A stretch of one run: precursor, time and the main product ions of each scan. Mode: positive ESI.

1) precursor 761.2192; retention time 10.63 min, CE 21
158.9642   0.046, 184.0732   1.000, 185.0767   0.045, 761.2203   0.273

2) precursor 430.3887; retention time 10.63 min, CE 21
60.0808   0.121, 64.9775   0.096, 89.8644   0.043, 98.9840   0.083, 158.9640   1.000, 311.2939   0.052, 342.0199   0.045, 360.0267   0.080, 430.3888   0.085

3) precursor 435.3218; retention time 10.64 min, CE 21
87.8937   0.195, 104.0947   0.188, 183.8150   0.207, 206.0832   0.213, 435.3262   1.000

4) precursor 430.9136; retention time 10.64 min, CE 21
60.0808   0.075, 64.9775   0.114, 98.9844   0.047, 158.9641   1.000, 294.9403   0.064, 430.9148   0.163

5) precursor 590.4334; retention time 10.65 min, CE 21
102.1277   1.000, 119.0392   0.187, 247.9170   0.182, 282.7039   0.181, 360.9817   0.165, 579.6021   0.213

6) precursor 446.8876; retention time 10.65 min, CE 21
130.8857   0.174, 149.0230   0.302, 162.0398   0.166, 174.9380   0.466, 203.0858   1.000

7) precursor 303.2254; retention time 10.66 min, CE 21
88.1121   0.146, 102.1277   1.000, 137.8948   0.073, 150.9874   0.075

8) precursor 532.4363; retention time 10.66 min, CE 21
72.9983   0.301, 75.9997   0.281, 103.8910   0.259, 142.1225   1.000, 146.8116   0.263, 400.1034   0.304

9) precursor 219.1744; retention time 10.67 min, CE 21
103.1122   0.024, 113.0113   0.021, 219.1743   1.000

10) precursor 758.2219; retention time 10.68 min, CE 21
149.0450   0.067, 184.0732   0.209, 202.0660   0.028, 213.2633   0.030, 221.0853   0.060, 225.0438   0.057, 251.8487   0.029, 281.0511   0.126, 299.0617   0.360, 341.0186   0.073, 344.9774   0.042, 345.3802   0.029, 355.0695   0.097, 359.0280   0.161, 415.0365   0.187, 429.0891   0.138, 503.1074   0.079, 758.2215   1.000

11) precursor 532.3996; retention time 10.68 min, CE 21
67.8852   0.326, 142.1227   1.000, 146.0606   0.267, 241.1876   0.316, 242.0943   0.294, 242.2343   0.342, 308.7593   0.290, 361.1085   0.312

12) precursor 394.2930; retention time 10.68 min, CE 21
71.0854   0.473, 126.1164   0.390, 137.8533   0.414, 137.8951   0.390, 150.0266   0.702, 151.0283   0.430, 209.1177   1.000, 238.7663   0.368, 270.8710   0.455, 287.0725   0.424

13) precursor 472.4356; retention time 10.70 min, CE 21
59.9549   0.473, 75.8794   0.445, 102.1278   1.000, 120.9717   0.539, 219.9702   0.517, 235.1568   0.536, 266.7699   0.513, 329.2068   0.483

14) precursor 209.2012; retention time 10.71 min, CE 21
149.0233   0.046, 167.0337   0.007, 209.2011   1.000

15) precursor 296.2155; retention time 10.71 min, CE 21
125.1073   0.239, 207.1856   0.478, 296.2155   1.000

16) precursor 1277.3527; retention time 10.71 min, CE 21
149.0447   0.401, 221.0842   0.780, 225.0428   0.421, 239.0950   0.402, 281.0505   0.474, 299.0616   0.604, 300.0625   0.167, 341.0179   0.210, 355.0700   1.000, 356.0710   0.428, 357.0669   0.253, 359.0281   0.346, 360.0282   0.209, 415.0364   0.224, 429.0882   0.326, 430.0896   0.169, 431.0850   0.167, 1261.3207   0.190

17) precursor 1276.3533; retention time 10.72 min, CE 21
149.0448   0.113, 167.0553   0.025, 221.0844   0.227, 225.0429   0.106, 239.0950   0.116, 281.0510   0.118, 285.0103   0.051, 295.1032   0.038, 299.0617   0.197, 341.0183   0.079, 344.9758   0.024, 355.0699   0.309, 359.0288   0.135, 415.0372   0.076, 429.0890   0.144, 503.1093   0.045, 1259.3267   0.030, 1276.3535   1.000

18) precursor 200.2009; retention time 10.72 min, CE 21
140.1434   0.312, 200.2009   1.000

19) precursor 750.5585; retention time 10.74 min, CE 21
88.1120   1.000, 750.5580   0.567

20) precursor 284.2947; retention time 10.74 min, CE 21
284.0556   0.010, 284.2945   1.000

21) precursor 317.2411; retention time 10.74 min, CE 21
67.0471   0.119, 102.1277   1.000, 211.0923   0.103

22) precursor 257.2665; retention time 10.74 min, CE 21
57.9576   0.007, 140.1275   0.007, 195.0128   0.026, 196.0056   0.015, 203.0851   0.039, 217.7740   0.009, 257.2668   1.000

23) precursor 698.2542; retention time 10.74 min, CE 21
102.1276   0.210, 128.9610   0.174, 131.0928   0.161, 131.8628   0.192, 156.0642   0.210, 163.0936   0.179, 179.0788   0.166, 221.0846   0.499, 225.0438   0.236, 239.0950   0.294, 263.7624   0.169, 295.1034   0.392, 369.1234   0.310, 531.7172   0.180, 564.3059   0.176, 620.8954   0.187, 669.4130   0.174, 698.2523   1.000

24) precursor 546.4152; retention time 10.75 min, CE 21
75.9477   0.269, 102.8801   0.321, 110.9171   0.320, 156.1384   1.000, 251.3082   0.319, 375.6964   0.259, 504.8876   0.297

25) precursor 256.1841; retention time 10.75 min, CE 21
125.1073   0.008, 157.0793   0.006, 194.0094   0.063, 256.1841   1.000

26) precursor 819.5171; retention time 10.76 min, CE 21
97.1200   0.778, 131.1542   0.869, 180.1933   0.940, 189.1931   0.798, 201.8786   0.686, 345.6853   0.880, 346.0987   0.756, 429.2379   0.884, 435.2615   1.000, 560.8707   0.733, 608.6981   0.770

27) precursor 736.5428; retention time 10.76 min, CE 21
88.1122   0.032, 128.0426   0.024, 135.0402   0.025, 161.9386   0.030, 202.1834   0.031, 224.0734   0.027, 316.2606   0.024, 338.7773   0.023, 495.2659   0.038, 551.3264   0.122, 607.3903   0.141, 660.2173   0.028, 663.4527   0.129, 718.7408   0.080, 736.5417   1.000

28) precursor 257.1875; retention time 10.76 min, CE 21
57.0076   0.011, 72.0630   0.012, 81.0468   0.011, 104.0916   0.011, 158.0482   0.015, 195.0124   0.050, 199.0936   0.012, 203.0860   0.052, 228.8022   0.013, 257.1876   1.000

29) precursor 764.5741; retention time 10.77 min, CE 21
102.1277   1.000, 764.5743   0.355

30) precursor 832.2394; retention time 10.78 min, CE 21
158.9642   0.069, 184.0734   0.118, 184.8227   0.064, 202.0897   0.084, 221.0844   0.124, 239.0942   0.118, 281.0498   0.078, 299.0621   0.178, 344.4128   0.060, 355.0695   0.602, 359.0285   0.088, 415.0373   0.091, 486.3425   0.068, 832.2377   1.000

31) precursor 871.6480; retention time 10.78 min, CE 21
184.0730   0.152, 209.2013   1.000, 561.3343   0.094

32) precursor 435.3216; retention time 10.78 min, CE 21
84.0783   0.241, 89.9897   0.230, 91.1078   0.293, 186.9773   0.249, 201.9853   0.254, 332.0251   0.222, 435.3246   1.000

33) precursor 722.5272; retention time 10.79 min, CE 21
367.1734   0.020, 439.3098   0.021, 489.1865   0.023, 495.2675   0.099, 551.3275   0.200, 607.3911   0.298, 663.4526   0.295, 722.5261   1.000

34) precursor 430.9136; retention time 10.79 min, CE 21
60.0808   0.068, 64.9774   0.114, 158.9639   1.000, 311.2941   0.044, 430.9135   0.146

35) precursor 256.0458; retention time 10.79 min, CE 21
88.0757   0.070, 125.1071   0.076, 157.0794   0.066, 194.0091   0.561, 256.0459   1.000

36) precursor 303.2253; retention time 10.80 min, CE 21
88.1120   0.151, 102.1277   1.000, 126.1114   0.090, 240.0498   0.086

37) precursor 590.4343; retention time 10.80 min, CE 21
102.1277   1.000, 105.8561   0.171, 227.1243   0.196, 383.4030   0.174, 520.8235   0.172, 590.4308   0.616

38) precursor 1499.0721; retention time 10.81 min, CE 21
209.7768   0.206, 301.9965   0.199, 424.4170   0.214, 493.1626   0.193, 505.3823   0.273, 601.5204   0.340, 603.5340   1.000, 627.5339   0.865, 836.5529   0.184, 878.4354   0.272, 1232.3337   0.227, 1400.2537   0.225, 1405.5508   0.265, 1482.0278   0.428

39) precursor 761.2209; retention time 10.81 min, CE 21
184.0733   1.000, 185.0767   0.069, 761.2201   0.350

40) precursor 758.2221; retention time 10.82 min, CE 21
149.0449   0.073, 167.0556   0.037, 184.0734   0.187, 221.0845   0.118, 225.0431   0.029, 227.1791   0.025, 239.0949   0.073, 281.0511   0.144, 285.0095   0.026, 299.0622   0.287, 341.0182   0.098, 355.0704   0.143, 359.0280   0.212, 415.0357   0.141, 429.0875   0.118, 503.1086   0.116, 506.0739   0.026, 758.2217   1.000

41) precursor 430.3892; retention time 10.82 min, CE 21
60.0809   0.079, 64.9775   0.117, 73.0469   0.042, 98.9842   0.056, 158.9641   1.000, 311.2955   0.066, 322.0433   0.043, 360.0304   0.057, 430.3903   0.078

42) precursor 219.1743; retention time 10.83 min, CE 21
94.8751   0.021, 177.0910   0.029, 214.0653   0.023, 219.1743   1.000

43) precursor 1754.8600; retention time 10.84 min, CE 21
203.0851   1.000, 225.8093   0.184, 263.8806   0.208, 324.9806   0.174, 336.9686   0.166, 344.1601   0.170, 458.6836   0.170, 490.3467   0.179, 576.3834   0.196, 790.5613   0.217, 1016.7177   0.183, 1176.1948   0.220, 1355.8320   0.225

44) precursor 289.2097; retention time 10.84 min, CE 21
88.1120   1.000, 90.9769   0.160, 132.0772   0.167, 158.9635   0.276, 179.9899   0.148, 228.0899   0.162

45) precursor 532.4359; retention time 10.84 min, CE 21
142.1226   1.000, 206.1856   0.286, 415.7213   0.319, 466.0706   0.356

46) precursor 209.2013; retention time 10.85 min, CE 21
149.0233   0.042, 167.0337   0.008, 209.2010   1.000

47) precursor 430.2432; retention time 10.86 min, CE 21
60.0808   0.069, 64.9774   0.090, 127.0259   0.043, 158.9640   1.000, 238.7948   0.040, 289.3439   0.046, 321.0101   0.045, 331.6549   0.044, 346.3832   0.044, 360.0305   0.069, 371.1788   0.043, 430.2423   0.789

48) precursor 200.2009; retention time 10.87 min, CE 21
140.1434   0.323, 200.2010   1.000

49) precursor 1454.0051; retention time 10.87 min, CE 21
274.9690   1.000, 444.4277   0.131, 577.5192   0.308, 578.5201   0.271, 601.5212   0.240, 603.5344   0.583, 604.5367   0.370, 802.8196   0.134, 864.9589   0.145, 877.4962   0.323, 878.4984   0.377, 1081.3595   0.154, 1090.7297   0.127, 1115.2477   0.140, 1158.5500   0.155, 1236.3610   0.140, 1259.4855   0.170

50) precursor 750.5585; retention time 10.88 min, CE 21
88.1120   1.000, 750.5584   0.599

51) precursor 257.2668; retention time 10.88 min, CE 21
88.9532   0.007, 95.0652   0.008, 179.0294   0.008, 195.0126   0.028, 196.0050   0.023, 257.2668   1.000

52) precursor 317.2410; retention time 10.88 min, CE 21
62.9484   0.102, 102.1277   1.000, 103.0632   0.096, 147.9662   0.089, 221.2142   0.086, 285.0851   0.088, 306.9404   0.094

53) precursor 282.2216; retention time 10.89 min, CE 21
59.0445   0.036, 90.9209   0.035, 150.9733   0.037, 259.7988   0.041, 271.1731   0.045, 282.2216   1.000

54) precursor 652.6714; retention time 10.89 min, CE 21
88.1120   1.000, 89.1155   0.190, 118.8694   0.152, 151.1886   0.141, 152.8980   0.150, 351.2758   0.172, 627.5932   0.172

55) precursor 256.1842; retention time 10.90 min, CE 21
88.0758   0.007, 194.0093   0.059, 256.1841   1.000

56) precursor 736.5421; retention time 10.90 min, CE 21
79.9272   0.022, 131.0121   0.024, 157.9633   0.026, 172.9003   0.027, 211.9525   0.023, 495.2675   0.036, 551.3276   0.083, 607.3910   0.102, 663.4513   0.125, 736.5425   1.000

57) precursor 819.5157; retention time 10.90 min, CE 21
102.1278   0.482, 153.0887   0.512, 156.1747   1.000, 157.0133   0.419, 174.8688   0.460, 207.8706   0.490, 286.8732   0.469, 415.0032   0.585, 429.2379   0.535, 511.1825   0.473, 608.8242   0.546, 634.5861   0.617

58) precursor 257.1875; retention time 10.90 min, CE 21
70.9898   0.011, 73.9089   0.011, 88.0756   0.014, 141.1822   0.012, 170.9416   0.011, 195.0128   0.038, 196.0052   0.018, 257.1875   1.000

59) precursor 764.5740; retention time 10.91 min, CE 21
102.1277   1.000, 764.5740   0.380

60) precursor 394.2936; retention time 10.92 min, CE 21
149.0237   0.439, 150.0264   0.354, 209.1172   1.000, 267.2374   0.296, 332.2945   0.311, 358.8694   0.290, 377.3247   0.331, 394.2994   0.715

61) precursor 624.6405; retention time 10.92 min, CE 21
80.9480   0.257, 88.1119   1.000, 89.1153   0.171, 248.9200   0.145, 345.0479   0.176, 508.4950   0.172, 513.2554   0.466, 569.3179   0.359

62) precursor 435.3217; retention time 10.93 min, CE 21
54.0498   0.183, 145.1929   0.247, 218.8760   0.177, 275.9000   0.223, 316.0686   0.181, 435.3260   1.000

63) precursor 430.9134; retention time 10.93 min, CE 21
60.0809   0.089, 64.9774   0.146, 158.9641   1.000, 430.9138   0.095

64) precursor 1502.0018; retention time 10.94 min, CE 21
202.0667   0.049, 278.9401   0.088, 296.9513   0.066, 302.6337   0.026, 603.5345   0.115, 617.2278   0.030, 818.2612   0.026, 848.6732   0.025, 881.4705   0.147, 884.4167   0.028, 899.4786   0.231, 900.4752   0.028, 982.8276   0.026, 998.0399   0.032, 1082.7341   0.026, 1095.8739   0.027, 1439.0504   0.026, 1502.0018   1.000

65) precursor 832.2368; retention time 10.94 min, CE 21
149.0450   0.111, 170.1549   0.074, 170.1909   0.054, 184.0731   0.085, 221.0848   0.141, 281.0517   0.115, 299.0622   0.228, 325.2546   0.060, 355.0701   0.504, 357.3918   0.064, 359.0289   0.072, 395.2873   0.057, 406.1118   0.055, 415.0363   0.081, 429.0899   0.078, 675.7653   0.059, 745.4691   0.057, 832.2384   1.000

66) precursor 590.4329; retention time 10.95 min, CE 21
102.1277   1.000, 123.1376   0.155, 185.1591   0.151, 234.8501   0.126, 367.7159   0.155, 403.2160   0.141, 474.9247   0.160, 590.4291   0.218

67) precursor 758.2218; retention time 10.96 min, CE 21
112.8815   0.026, 149.0450   0.090, 184.0733   0.164, 221.0847   0.049, 225.0438   0.049, 239.0951   0.037, 281.0508   0.169, 299.0617   0.263, 341.0182   0.061, 344.9763   0.032, 355.0705   0.105, 359.0285   0.129, 373.6772   0.027, 415.0359   0.135, 429.0887   0.161, 503.1078   0.093, 637.8381   0.028, 758.2217   1.000

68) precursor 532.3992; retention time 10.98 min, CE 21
142.1227   1.000, 154.8302   0.205, 197.0923   0.215, 201.0700   0.223, 415.8190   0.228

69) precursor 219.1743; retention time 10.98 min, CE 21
53.0220   0.020, 93.1167   0.019, 113.9605   0.024, 177.0910   0.020, 219.1743   1.000

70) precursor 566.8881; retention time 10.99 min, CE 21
135.1565   0.344, 140.8503   0.281, 158.9640   1.000, 171.1552   0.268, 282.2787   0.831, 282.2983   0.399, 283.2829   0.840, 299.3055   0.744, 300.3092   0.612, 310.3109   0.689, 311.3134   0.733, 327.3356   0.628, 328.3402   0.666, 427.9109   0.270, 430.9132   0.443, 442.1401   0.307

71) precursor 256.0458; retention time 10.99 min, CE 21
194.0092   0.576, 256.0460   1.000

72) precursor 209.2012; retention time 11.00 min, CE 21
149.0233   0.038, 167.0339   0.006, 209.2011   1.000

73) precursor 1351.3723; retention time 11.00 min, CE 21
149.0448   0.467, 221.0843   0.855, 225.0429   0.484, 239.0949   0.366, 281.0513   0.484, 299.0618   0.657, 300.0621   0.169, 341.0182   0.210, 355.0699   1.000, 356.0698   0.341, 357.0678   0.224, 359.0286   0.441, 360.0281   0.152, 415.0357   0.214, 429.0890   0.405, 430.0895   0.243, 431.0857   0.155, 1351.3776   0.202

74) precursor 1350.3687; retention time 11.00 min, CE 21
149.0448   0.115, 167.0554   0.023, 221.0844   0.198, 225.0428   0.125, 239.0948   0.116, 281.0513   0.136, 285.0088   0.049, 295.1031   0.049, 299.0617   0.187, 341.0176   0.055, 355.0700   0.340, 359.0284   0.129, 415.0365   0.065, 429.0890   0.155, 503.1064   0.038, 1122.7238   0.018, 1333.3458   0.021, 1350.3717   1.000

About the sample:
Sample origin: Homo sapiens; human cytomegalovirus
MS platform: Thermo Orbitrap Exploris 240
Sample: time: 72 hours post infection; treatment: HCMV infection with phosphonoacetic acid; dose: 100 ug/mL; strain: primary human foreskin fibroblasts (HFF); material: cultured primary fibroblast cells; method: positive mode, reversed phase C18
Data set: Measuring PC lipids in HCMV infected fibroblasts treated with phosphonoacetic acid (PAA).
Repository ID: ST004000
